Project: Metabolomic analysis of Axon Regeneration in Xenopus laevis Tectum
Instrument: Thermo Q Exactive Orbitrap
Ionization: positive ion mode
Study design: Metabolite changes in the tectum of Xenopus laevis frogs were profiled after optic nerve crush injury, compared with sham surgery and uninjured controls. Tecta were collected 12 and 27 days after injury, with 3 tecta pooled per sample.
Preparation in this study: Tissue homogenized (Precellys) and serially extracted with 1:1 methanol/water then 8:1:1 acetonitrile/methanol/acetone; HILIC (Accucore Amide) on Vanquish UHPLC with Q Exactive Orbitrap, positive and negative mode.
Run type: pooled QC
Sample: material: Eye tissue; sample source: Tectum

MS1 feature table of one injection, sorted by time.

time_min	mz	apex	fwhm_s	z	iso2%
11.82	86.0968	9.5e4	9	-	-
11.82	79.9901	7.0e4	5	-	-
11.86	273.1663	2.6e5	5	-	-
11.86	332.3300	1.1e5	4	1	-
11.86	255.1558	1.1e5	4	1	-
11.86	215.1248	1.0e5	4	1	-
11.86	217.1040	8.3e4	4	1	-
11.86	256.2990	7.1e4	4	1	-
11.86	304.2988	6.3e4	8	1	-
11.86	298.3094	6.2e4	4	1	-
11.86	203.1749	5.5e4	5	1	-
11.86	208.0388	5.4e4	4	-	-
11.86	250.2005	4.7e4	5	1	-
11.86	282.3146	4.1e4	4	1	-
11.86	118.1226	3.9e4	4	-	-
11.86	337.1452	3.8e4	4	1	-
11.86	100.1123	3.7e4	12	1	-
11.86	222.1693	3.2e4	4	1	14
11.86	202.1795	2.9e4	5	1	24
11.86	119.1178	2.8e4	4	-	-
11.86	168.1127	2.7e4	4	1	-
11.86	300.3251	2.7e4	4	1	-
11.86	360.3612	2.6e4	5	-	-
11.86	146.1172	2.6e4	4	-	-
11.91	113.1073	1.7e5	5	-	-
11.91	102.1279	6.8e4	8	-	-
11.91	79.9901	4.3e4	5	-	-
11.94	113.1073	1.5e5	8	-	-
12.00	74.0969	3.0e5	6	-	-
12.03	202.1795	2.7e4	4	-	-
12.08	113.1073	4.0e5	4	-	-
12.08	83.0608	3.1e5	3	1	-
12.08	86.0968	2.7e5	3	1	-
12.08	105.1105	2.6e5	3	-	-
12.08	79.9902	1.4e5	3	-	-
12.08	88.1124	7.5e4	3	-	-
12.08	95.0607	7.0e4	3	-	-
12.08	106.0458	6.6e4	3	-	-
12.08	97.0763	6.6e4	3	-	-
12.08	100.1123	6.5e4	4	-	-
12.08	81.0452	4.0e4	3	-	-
12.08	123.0790	2.6e4	3	-	-
12.10	217.1040	8.4e4	5	-	-
12.10	125.1072	6.1e4	4	-	-
12.10	208.0388	5.3e4	4	-	-
12.12	226.9507	2.6e4	5	-	-
12.19	226.9508	4.5e4	7	-	-
12.21	122.0811	3.4e4	6	-	-
12.21	222.0544	2.9e4	6	-	-
12.21	449.2858	2.7e4	6	1	-
12.24	79.9902	4.7e5	4	-	-
12.24	313.1975	4.3e5	6	1	-
12.24	111.0917	4.2e5	4	1	-
12.24	75.1003	4.0e5	4	-	-
12.24	88.1124	3.8e5	4	-	-
12.24	95.0607	3.1e5	5	-	-
12.24	255.1559	2.9e5	6	1	-
12.24	100.1123	2.7e5	4	-	-
12.24	217.1041	2.3e5	5	1	-
12.24	106.0458	2.2e5	4	-	-
12.24	203.1749	2.2e5	7	1	-
12.24	97.0763	2.2e5	4	-	-
12.24	308.2421	1.8e5	7	-	-
12.24	103.0949	1.6e5	4	-	-
12.24	81.0452	1.6e5	5	-	-
12.24	118.1226	1.5e5	6	-	-
12.24	125.1072	1.4e5	7	-	-
12.24	182.1899	1.3e5	8	1	-
12.24	261.1301	1.3e5	7	1	-
12.24	208.0388	1.3e5	6	1	-
12.24	74.0718	1.3e5	4	-	-
12.24	130.1588	1.2e5	7	1	-
12.24	222.1694	1.1e5	6	1	-
12.24	116.1070	1.0e5	7	-	-
12.24	106.0864	9.8e4	4	-	-
12.24	167.1538	9.7e4	7	-	-
12.24	202.1796	9.6e4	7	-	-
12.24	331.2080	8.9e4	6	1	-
12.24	119.1178	8.8e4	7	-	-
12.24	114.1277	8.6e4	5	-	-
12.24	123.0790	8.4e4	5	-	-
12.24	139.1226	8.0e4	7	1	-
12.24	167.0124	7.6e4	4	-	-
12.24	227.0332	6.8e4	7	-	-
12.24	493.3120	6.8e4	7	-	-
12.24	349.1821	6.8e4	6	-	-
12.24	90.0917	6.6e4	5	-	-
12.24	299.3128	6.5e4	7	-	-
12.24	280.0958	6.5e4	8	-	-
12.24	114.0662	6.4e4	5	-	-
12.24	537.3382	6.3e4	6	1	-
12.24	226.0115	6.2e4	5	-	-
12.24	318.2913	5.8e4	7	-	-
12.24	256.1746	5.7e4	7	-	-
12.24	88.0761	5.3e4	4	-	-
12.24	212.1486	4.9e4	6	-	-
12.24	199.0007	4.8e4	6	-	-
12.24	625.3904	4.7e4	7	1	-
12.24	132.1017	4.6e4	7	-	-
12.24	87.0920	4.6e4	5	-	-
12.24	425.2859	4.5e4	6	-	-
12.24	283.3180	4.5e4	7	-	-
12.24	210.1330	4.1e4	6	-	-
12.24	168.1127	4.0e4	7	-	-
12.24	81.9883	4.0e4	6	-	-
12.24	227.1247	4.0e4	7	-	-
12.24	354.1476	3.9e4	6	-	-
12.24	213.1091	3.8e4	7	-	-
12.24	158.9637	3.6e4	5	-	-
12.24	141.1383	3.6e4	7	-	-
12.24	621.4380	3.5e4	7	-	-
12.24	106.0652	3.5e4	6	-	-
12.24	138.1217	3.4e4	6	-	-
12.24	341.2652	3.3e4	6	-	-
12.24	178.1222	3.3e4	7	-	-
12.24	326.2526	3.2e4	6	-	-
12.24	271.1507	3.2e4	7	-	-
12.24	228.0069	3.2e4	6	-	-
12.24	141.1019	3.1e4	6	-	-
12.24	121.0162	3.0e4	15	-	-
12.24	301.1612	2.8e4	6	-	-
12.24	181.0279	2.8e4	7	-	-
12.24	713.4423	2.7e4	7	1	-
12.24	216.1282	2.6e4	8	-	-
12.24	127.1228	2.6e4	7	-	-
12.24	365.1561	2.6e4	7	-	-
12.28	144.9818	3.8e5	8	1	-
12.33	102.1279	3.9e5	4	1	-
12.33	79.9901	3.7e5	4	-	-
12.33	111.0917	2.0e5	4	1	-
12.33	88.1124	2.0e5	4	-	-
12.33	255.1558	1.7e5	4	-	-
12.33	106.0458	1.4e5	4	-	-
12.33	95.0606	1.1e5	4	-	-
12.33	100.1123	9.8e4	4	-	-
12.33	123.0790	5.3e4	4	-	-
12.33	106.0864	5.0e4	4	-	-
12.33	105.1041	4.3e4	4	-	-
12.33	87.1001	4.3e4	5	-	-
12.33	87.0920	4.2e4	3	-	-
12.33	227.0331	3.4e4	4	-	-
12.33	199.0006	3.3e4	4	-	-
12.33	90.0917	2.8e4	5	-	-
12.33	84.0641	2.7e4	3	-	-
12.36	86.0967	1.1e5	4	-	-
12.42	203.1750	4.7e5	4	1	-
12.42	144.9819	4.7e5	4	1	49
12.42	255.1560	4.6e5	3	1	-
12.42	75.1003	4.3e5	4	-	-
12.42	111.0918	4.2e5	4	1	-
12.42	217.1042	4.1e5	4	1	-
12.42	79.9902	3.7e5	4	-	-
12.42	118.1227	3.7e5	4	1	-
12.42	146.1173	3.5e5	4	1	-
12.42	324.1503	3.4e5	4	1	-
12.42	167.1539	3.1e5	4	1	13
12.42	300.3253	3.0e5	4	1	-
12.42	100.1124	2.9e5	4	1	-
12.42	360.3615	2.9e5	4	1	-
12.42	196.2056	2.7e5	4	1	-
12.42	261.1302	2.5e5	4	1	-
12.42	308.2423	2.4e5	4	1	-
12.42	125.1073	2.4e5	4	1	-
12.42	116.1071	2.4e5	4	-	-
12.42	103.0950	2.4e5	4	1	-
12.42	337.1455	2.3e5	4	1	-
12.42	263.0882	2.3e5	4	1	-
12.42	250.2007	2.2e5	4	1	-
12.42	95.0607	2.2e5	4	-	-
12.42	182.1900	2.2e5	4	1	-
12.42	305.1563	2.1e5	4	-	-
12.42	130.1589	2.1e5	4	1	-
12.42	222.1695	1.9e5	4	1	-
12.42	353.1444	1.8e5	4	1	-
12.42	97.0764	1.8e5	4	-	-
12.42	296.2424	1.8e5	4	1	-
12.42	126.1277	1.8e5	4	-	-
12.42	202.1797	1.7e5	4	1	28
12.42	87.1002	1.7e5	4	-	-
12.42	336.2735	1.7e5	4	1	-
12.42	119.1179	1.7e5	4	-	-
12.42	331.2082	1.6e5	4	1	-
12.42	81.0452	1.5e5	4	-	-
12.42	155.1442	1.5e5	4	-	-
12.42	74.0719	1.5e5	4	-	-
12.42	114.1108	1.5e5	4	-	-
12.42	240.1799	1.5e5	4	1	-
12.42	208.0389	1.3e5	5	-	-
12.42	620.4353	1.3e5	4	1	-
12.42	532.3830	1.3e5	4	1	-
12.42	576.4090	1.2e5	4	1	-
12.42	132.1018	1.2e5	4	-	-
12.42	493.3123	1.2e5	4	1	-
12.42	318.2914	1.2e5	4	-	-
12.42	346.3096	1.2e5	4	1	-
12.42	106.0864	1.2e5	4	-	-
12.42	349.1823	1.2e5	4	-	-
12.42	226.9509	1.1e5	4	-	-
12.42	537.3385	1.1e5	4	1	-
12.42	123.0791	1.1e5	4	-	-
